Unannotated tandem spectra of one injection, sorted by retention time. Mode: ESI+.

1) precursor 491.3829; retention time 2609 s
**S (over 30%)** 473.4610
**M (10 to 30%)** 482.9376 474.5424 433.4081 472.4888
**W (up to 10%)** 417.3663 389.4307 475.4398 441.4633 363.4292 455.4925 307.3673 225.0985 407.4395 446.3286 263.3089 429.4630 335.2856 151.1017 462.3666 351.2864 379.3062

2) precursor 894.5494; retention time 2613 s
**S (over 30%)** 651.6547
**M (10 to 30%)** 782.7224 749.5993 341.3182
**W (up to 10%)** 367.3812 311.2340 796.7180 293.2120 638.3268 395.4038 876.7440 709.6567

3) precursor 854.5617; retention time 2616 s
**S (over 30%)** 767.5560 669.7021 795.6608
**M (10 to 30%)** 598.3361 836.6801 837.6937 184.1356 796.7018 811.7128 780.6263 731.9375
**W (up to 10%)** 584.4869 509.8182 457.4641 624.8558 623.7815 651.7612 700.7023 713.5326 778.6722 810.7096 818.9418

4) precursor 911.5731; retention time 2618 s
**S (over 30%)** 651.7303
**M (10 to 30%)** 893.7078 649.7814 879.9277 894.7062 650.7933
**W (up to 10%)** 851.7919 892.7997 648.6501 826.7107 726.7601 625.6401 672.6316 840.8746 600.6686 647.6048 869.0983 717.0364 782.6870 876.5026 461.3798 629.5046

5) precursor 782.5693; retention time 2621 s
**S (over 30%)** 184.0241 764.6723 544.4423
**M (10 to 30%)** 641.6456 723.6343
**W (up to 10%)** 599.6483 391.3251 526.3803 722.9594 542.5367 685.6287 724.7391 392.3845 684.6890 502.4838

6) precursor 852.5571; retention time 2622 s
**S (over 30%)** 184.0730 765.4425 509.2023 437.2034
**W (up to 10%)** 124.9997 142.9478 222.0133 670.5153 126.8515 411.2731 126.9918 450.3459 817.3964 278.0150 122.9147 395.9451 596.2111 479.4047 321.8045 388.9420 312.1377 97.0445

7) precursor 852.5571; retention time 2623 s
**S (over 30%)** 765.5679
**M (10 to 30%)** 834.6967 794.7917 596.2877
**W (up to 10%)** 766.5917 667.7023 793.6777 625.3706 816.7281 711.1854 714.5609 754.6328

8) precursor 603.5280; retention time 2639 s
**S (over 30%)** 265.2415 319.3304 320.3189 266.2136 529.6389
**M (10 to 30%)** 547.6356 585.6797 321.3734 135.0861 245.2956 163.1174 149.0647 247.2583 133.0712 165.1680 287.3137 361.3860 528.6684 585.0363
**W (up to 10%)** 177.1767 249.3062 147.1390

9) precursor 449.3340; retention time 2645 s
**S (over 30%)** 309.2675 308.2591 141.0202 291.2432 290.2551 307.3583 142.1359 85.0541
**M (10 to 30%)** 389.4526 99.0934 413.3172
**W (up to 10%)** 143.1263 398.8820 83.0357 375.4361 167.1495 404.3232 212.2346 432.2979 433.3265 391.4727 277.1209

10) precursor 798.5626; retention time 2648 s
**S (over 30%)** 780.7102
**M (10 to 30%)** 184.0366 739.7700
**W (up to 10%)** 657.6320 496.4756 740.8434 781.5628 764.7269

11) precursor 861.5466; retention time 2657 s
**S (over 30%)** 601.6807 676.7666 843.6691
**M (10 to 30%)** 844.5888 579.4317 523.3717
**W (up to 10%)** 801.5995 469.7023 803.6911 475.4307 763.6815 581.5300 618.5168 741.3041 773.6937 720.6908 603.3528 339.4085 774.7034 829.7229 807.3570 626.0269

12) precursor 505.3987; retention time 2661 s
**S (over 30%)** 487.5859 497.1979
**M (10 to 30%)** 488.5909 446.8251 445.5179 486.7042
**W (up to 10%)** 427.2667 371.7261 463.4052 460.3958 305.3037 475.5520 469.7350 375.4340 470.6750 403.4301 429.2694 296.2530 149.1707 309.2527 324.3407 151.1571

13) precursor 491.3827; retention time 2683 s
**S (over 30%)** 473.4522 459.5139 474.5199
**M (10 to 30%)** 433.4833 482.8119 472.5099 446.4908 427.3593 231.2306 185.1638
**W (up to 10%)** 209.1451 123.0338 256.7818 385.7026 441.3566 167.1151 239.2747 410.3674 373.3621 282.1102 430.7038 445.4322

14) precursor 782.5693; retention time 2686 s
**S (over 30%)** 764.6572 183.9916 641.6069 723.5394
**M (10 to 30%)** 544.4524 697.5605
**W (up to 10%)** 599.5924 542.3431 695.5782 597.5928 575.6247 208.0477

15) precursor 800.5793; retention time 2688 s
**S (over 30%)** 183.9827 782.6190
**M (10 to 30%)** 659.6779 741.6133
**W (up to 10%)** 740.6381 496.3038 783.6090 742.5556 478.4849 641.5167 617.6158 764.6799 501.3621 341.3959 739.8287 502.4858 522.5280

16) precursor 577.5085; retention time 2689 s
**S (over 30%)** 320.2548 264.1610 263.2559 319.2570 240.1765 265.1931 239.1247 503.5569
**M (10 to 30%)** 321.2956 502.5071 559.5351 520.6499 123.1113 246.1631 569.1131 135.0301 161.1557 163.0988 245.1953 175.1474 133.0488 137.1263

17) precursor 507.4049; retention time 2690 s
**S (over 30%)** 490.5296 224.9380 449.3584 448.4387 196.9306 488.7974 249.2728
**M (10 to 30%)** 409.4678 256.1732 447.2393 299.0498 253.1494 243.0204 462.3762 283.2650 465.5393 366.2712 209.0160 235.2453 247.0075 384.3658 443.6894

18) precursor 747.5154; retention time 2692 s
**S (over 30%)** 184.0249 575.5983 606.7851
**M (10 to 30%)** 623.7802 729.7293 649.6431 687.7675 704.8421 618.7260 730.8471 689.8004
**W (up to 10%)** 641.4929 576.6045 688.6542 739.0228 185.0242 605.8531 464.2926 504.5892 463.4731 201.0963 650.7660

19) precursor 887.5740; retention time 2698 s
**S (over 30%)** 627.5397
**M (10 to 30%)** 441.4160 469.5646 828.6568 599.6826 829.6887 827.6846 869.6878 702.7393 777.7623
**W (up to 10%)** 653.6116 745.0880 493.4420 705.5211 630.7949 306.2374 729.5841 851.8260 697.8625 817.5884 455.2406 724.6373

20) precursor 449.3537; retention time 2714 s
**S (over 30%)** 141.0591 142.0747 290.1947 291.1720 309.2190 308.2179 85.0316 289.2436 99.0389
**M (10 to 30%)** 86.1218 143.1494 100.0551 431.5182 307.2628
**W (up to 10%)** 149.0706 150.0658 166.9135 433.2291

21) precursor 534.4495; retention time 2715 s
**S (over 30%)** 516.6890 517.6120
**M (10 to 30%)** 447.4964 276.3072 526.0121 474.7377 476.5825 439.4276
**W (up to 10%)** 452.3537 400.3531 493.4687 416.4612 481.4483 446.2872 421.3152 393.1583 394.1851 491.4558 440.7957 381.3906 321.3510 502.4560

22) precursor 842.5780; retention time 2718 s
**S (over 30%)** 824.7418 782.7367 184.0882 657.6722 783.7740
**M (10 to 30%)** 755.4885 518.7889 806.7823 662.7014 810.6912 622.6213 625.7311 808.7698 701.6393 742.7747 198.8969 524.5182 659.6827
**W (up to 10%)** 768.7960 580.2264 784.9252 663.9705

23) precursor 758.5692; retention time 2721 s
**S (over 30%)** 183.9973 617.6161
**M (10 to 30%)** 699.5498 520.4014
**W (up to 10%)** 740.6631 698.6340 639.5685

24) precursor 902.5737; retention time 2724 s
**S (over 30%)** 455.4501 469.5696 884.7640 844.6010 843.6633 842.5818 839.5681 470.5502 815.8985
**M (10 to 30%)** 800.4739 629.8100 885.8286 804.8698 731.0844 641.7308 785.8163 802.8982 872.4224 816.7719 518.3333 707.1634 579.6609

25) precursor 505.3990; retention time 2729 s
**S (over 30%)** 449.7480 446.9786 301.1871 477.0029 445.5064 463.4845 267.3333 359.3359
**M (10 to 30%)** 432.4994 237.0181 251.2973 459.4634 277.2750 395.3914 499.0099 145.1698 363.0317 377.4053 430.5290 385.3172 175.2182 299.1944

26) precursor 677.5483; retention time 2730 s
**S (over 30%)** 184.0732
**M (10 to 30%)** 185.0768 186.0776
**W (up to 10%)** 124.9997

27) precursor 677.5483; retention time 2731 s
**S (over 30%)** 184.0251 185.0092
**M (10 to 30%)** 659.7291 186.0267

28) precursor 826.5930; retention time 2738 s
**S (over 30%)** 808.7212 184.0094 767.6699
**W (up to 10%)** 558.5119 643.7537 685.7514 686.7238 739.6402 601.9157 641.8269 185.0017 646.6716 627.7697 766.4824 790.8470 809.7111 668.5035 704.5430 783.4600 768.7651 186.0984

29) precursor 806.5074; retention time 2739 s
**S (over 30%)** 184.0731
**M (10 to 30%)** 806.5072 370.1733 152.0065 219.1741
**W (up to 10%)** 241.1561 588.3406 124.9997 665.5085 146.9820 207.9980 185.0770

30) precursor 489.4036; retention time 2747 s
**S (over 30%)** 431.3651
**M (10 to 30%)** 471.4450
**W (up to 10%)** 480.8880 472.5125 431.9950

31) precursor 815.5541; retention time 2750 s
**S (over 30%)** 183.9658 797.7264
**M (10 to 30%)** 630.7341
**W (up to 10%)** 756.6613 755.6525 674.6548 629.7708 728.6755 717.5294 754.9060 691.5869 743.6302 184.9165 642.7560 673.9278 772.6671 675.5386 757.6575 506.3652

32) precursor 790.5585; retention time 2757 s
**S (over 30%)** 605.6714 649.6530
**M (10 to 30%)** 183.9972 772.7191
**W (up to 10%)** 731.6541 747.6187 341.3463 185.0424 773.8074 666.7047

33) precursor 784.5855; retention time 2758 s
**S (over 30%)** 599.6115 184.0140 643.5890
**M (10 to 30%)** 766.6319
**W (up to 10%)** 725.6063 724.6067 686.5331 561.5772 313.3473

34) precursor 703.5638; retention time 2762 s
**S (over 30%)** 184.0392 185.0280
**M (10 to 30%)** 685.7374 186.0257
**W (up to 10%)** 684.7139

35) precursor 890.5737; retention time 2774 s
**S (over 30%)** 831.6548 872.7122 707.7864 830.7563 747.4003 859.5934 630.8571 627.7703
**M (10 to 30%)** 605.5353 263.1234 264.0630 708.6747 330.3416 629.7777 811.6285 626.6635 786.6940 606.4792 791.9399 874.6746 804.6805 855.8859

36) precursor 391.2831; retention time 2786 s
**S (over 30%)** 148.9601 279.1040
**M (10 to 30%)** 166.9334 113.0650 362.3521 71.0856 261.1512
**W (up to 10%)** 260.2265

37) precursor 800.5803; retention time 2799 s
**S (over 30%)** 183.9766 782.7256
**M (10 to 30%)** 741.5482 496.4357
**W (up to 10%)** 659.6355 617.5963 601.6610 740.7537 742.6317 478.2872 783.5602 341.3237 781.6305 641.7342 185.0310 764.6933 503.4398 516.4376 680.7529

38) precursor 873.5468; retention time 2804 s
**S (over 30%)** 613.6635
**M (10 to 30%)** 343.3428 855.7455 688.7199
**W (up to 10%)** 327.3207 269.2157 814.7139 630.6300 761.6639 813.6383 601.8387 283.0461 551.5952

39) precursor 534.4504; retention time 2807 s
**S (over 30%)** 516.4843 517.5864
**M (10 to 30%)** 499.5591 474.5238 476.3988 184.0929 364.3400 473.2928
**W (up to 10%)** 428.4273 498.8872 492.4472 255.3183 452.5386 478.7119 422.4319 439.3824 430.5251 525.9499 406.4200 502.1896 458.4110 403.2990

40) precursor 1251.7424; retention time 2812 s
**S (over 30%)** 885.7519 1047.8317 886.7582 1048.8414 884.7784
**M (10 to 30%)** 1046.8507

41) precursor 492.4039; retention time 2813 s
**S (over 30%)** 474.4671 264.2685 184.0728 124.9996 149.0231
**M (10 to 30%)** 236.2366 270.2440 282.2788 252.2314 300.1259 280.2645 416.1803 216.8276 348.2197
**W (up to 10%)** 180.1786 145.8388 330.9583 394.3052

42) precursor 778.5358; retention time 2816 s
**S (over 30%)** 183.9983 418.3774 760.7374
**M (10 to 30%)** 361.3034
**W (up to 10%)** 637.7988 719.6628 538.4492 583.6852 760.0410 654.7463 595.6381 718.6672 492.4810 735.6885 420.4605 392.4544

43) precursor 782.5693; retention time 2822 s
**S (over 30%)** 183.9917 641.6078 723.5698 764.7513
**W (up to 10%)** 599.5900 724.5154 519.5318 542.3713 544.4587 722.6924 264.1394 623.6901

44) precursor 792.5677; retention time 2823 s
**S (over 30%)** 385.3381
**M (10 to 30%)** 651.6924 310.2856 774.6213 184.0514 408.3701
**W (up to 10%)** 733.6257 607.6862 651.0296

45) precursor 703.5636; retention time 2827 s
**S (over 30%)** 184.0144
**M (10 to 30%)** 184.9949 685.6780 186.0137
**W (up to 10%)** 684.7316

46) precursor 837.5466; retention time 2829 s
**S (over 30%)** 184.0731 652.5376
**M (10 to 30%)** 654.6086 185.0766
**W (up to 10%)** 778.6005 750.4411 278.3439 569.9088 590.1124 93.0704 660.9305 349.7991 834.5281 166.8777 129.9790

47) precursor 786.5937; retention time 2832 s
**S (over 30%)** 601.6517
**M (10 to 30%)** 645.6338 184.0321
**W (up to 10%)** 768.7875

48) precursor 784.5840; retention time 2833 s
**S (over 30%)** 183.9960 599.6033
**M (10 to 30%)** 643.6404 766.6985 725.6030
**W (up to 10%)** 724.5945 546.4948 726.6961 184.9506 665.6390 601.5388

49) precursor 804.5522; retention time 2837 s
**S (over 30%)** 184.0079
**M (10 to 30%)** 786.7296 745.5938
**W (up to 10%)** 444.3500 619.6615 663.6472 785.9188 361.3024 621.7289

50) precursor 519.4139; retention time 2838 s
**S (over 30%)** 501.4849
**M (10 to 30%)** 263.2563 281.2663 280.2641
**W (up to 10%)** 262.2519 109.1007 387.7861 95.0865 460.8716 399.4813 141.9870 439.1475 238.7339 498.7640 123.0889 269.9935 452.0616

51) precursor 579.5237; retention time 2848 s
**S (over 30%)** 266.1913 265.2126 240.1648 239.1895
**M (10 to 30%)** 504.6022 322.2621 321.2860 247.2243 248.2614 267.2031 134.9953 151.0474 165.0670
**W (up to 10%)** 137.0804 163.1368 123.0068 505.5308 136.0106 221.2826 121.0541 149.1007 222.1201

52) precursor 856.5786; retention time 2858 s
**S (over 30%)** 769.6190 671.6172 838.7797 797.7306
**M (10 to 30%)** 184.0332 758.7531 728.5721 478.4836 552.5546 798.5706 496.4980 501.2018 770.6509 824.6762
**W (up to 10%)** 601.6985 586.5512 650.9241 262.0624 612.8515 588.3736 796.6719 697.5236

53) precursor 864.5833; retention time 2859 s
**S (over 30%)** 679.7360 568.4222 846.6755
**M (10 to 30%)** 607.6047 258.0679 763.6008 677.7681 806.7779 678.5525 847.8002 805.6350 832.6926 782.6609
**W (up to 10%)** 324.2526 822.3762 504.5580 803.1110 184.1192 845.7070 766.5345 835.0616 403.2344

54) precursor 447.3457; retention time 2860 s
**S (over 30%)** 289.0831 141.0679
**M (10 to 30%)** 307.1739 85.0676 99.0934 148.9413

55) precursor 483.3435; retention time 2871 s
**S (over 30%)** 465.4991 329.3284
**M (10 to 30%)** 343.3002 466.5038 355.4060 447.6697 217.1849 189.2062 287.3098
**W (up to 10%)** 273.3383 345.3813 427.5073 359.3327 247.2954 387.4694 163.1275 227.2850 422.3881 205.1973 203.2485 141.0720 344.3298

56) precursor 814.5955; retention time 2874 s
**S (over 30%)** 544.3798
**M (10 to 30%)** 782.6613 629.6270
**W (up to 10%)** 183.9572 526.3859 628.6585 796.6868

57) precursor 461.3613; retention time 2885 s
**S (over 30%)** 289.1700 141.0475 303.1563 155.0803 307.1992 99.0498 321.2041 85.0402
**M (10 to 30%)** 148.9628 82.9980
**W (up to 10%)** 113.0515 166.9981 97.0422 154.0326 443.5185

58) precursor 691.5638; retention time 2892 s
**S (over 30%)** 184.0731
**M (10 to 30%)** 185.0768 186.0776
**W (up to 10%)** 124.9997

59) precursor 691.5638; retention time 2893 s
**S (over 30%)** 184.0245
**M (10 to 30%)** 185.0192 673.7201 186.0226
**W (up to 10%)** 672.7394

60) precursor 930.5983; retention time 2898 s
**S (over 30%)** 484.4430 483.4918 470.4203 872.6903 469.5121 829.6122
**M (10 to 30%)** 731.7217 898.7781 736.8444
**W (up to 10%)** 913.8920 795.6745 870.5216 913.1755 609.7069 625.8046 485.0521 771.9133 610.6941 788.8103 690.5823 583.8391 912.5686

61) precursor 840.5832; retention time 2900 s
**S (over 30%)** 258.0510 583.6091 544.4125 570.5085 808.7186 655.6857 739.6603
**M (10 to 30%)** 822.7537 184.0706 782.7679 281.2636
**W (up to 10%)** 324.2975 600.4310 361.3669 782.0041 480.3906 542.3083 546.5046 240.1728 627.6228 584.4531 496.4914

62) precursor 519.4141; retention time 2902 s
**S (over 30%)** 501.6015 429.4627
**M (10 to 30%)** 500.8791 502.7435
**W (up to 10%)** 477.6715 459.5105 401.4784 431.5032 483.8533 184.1750 403.2014 264.2968 393.1936 430.3995 275.2765 476.7013 475.7614 219.0945 359.3729 216.1929 280.2756 179.1500

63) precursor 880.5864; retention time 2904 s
**S (over 30%)** 183.9883
**M (10 to 30%)** 185.0632 862.8962 577.5474 186.0157
**W (up to 10%)** 822.7385 863.7344 550.5463 652.5013 821.8454 526.7848 861.9299 496.4887 586.8359 551.6302 581.9534 695.7722 578.8143 681.8587 623.8077 609.7347 651.5676

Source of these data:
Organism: Papio anubis
MS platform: LTQ Orbitrap Velos (Thermo Scientific)
Preparation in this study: Lipid extraction from fetal left ventricle tissue; nanoACQUITY UPLC HSS T3 reverse-phase column, positive ESI, LTQ Orbitrap Velos, m/z 200-2000.
Study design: Study of how moderate maternal nutrient restriction causing intrauterine growth restriction affects fetal baboon cardiac tissue. Lipidomics of fetal heart tissue was done, with fetuses from control-fed or 70% diet-restricted mothers.
Material: fetal cardiac tissue
Study: MetaboLights MTBLS426 - GNPS Sexual dimorphism in the fetal cardiac response to maternal nutrient restriction.
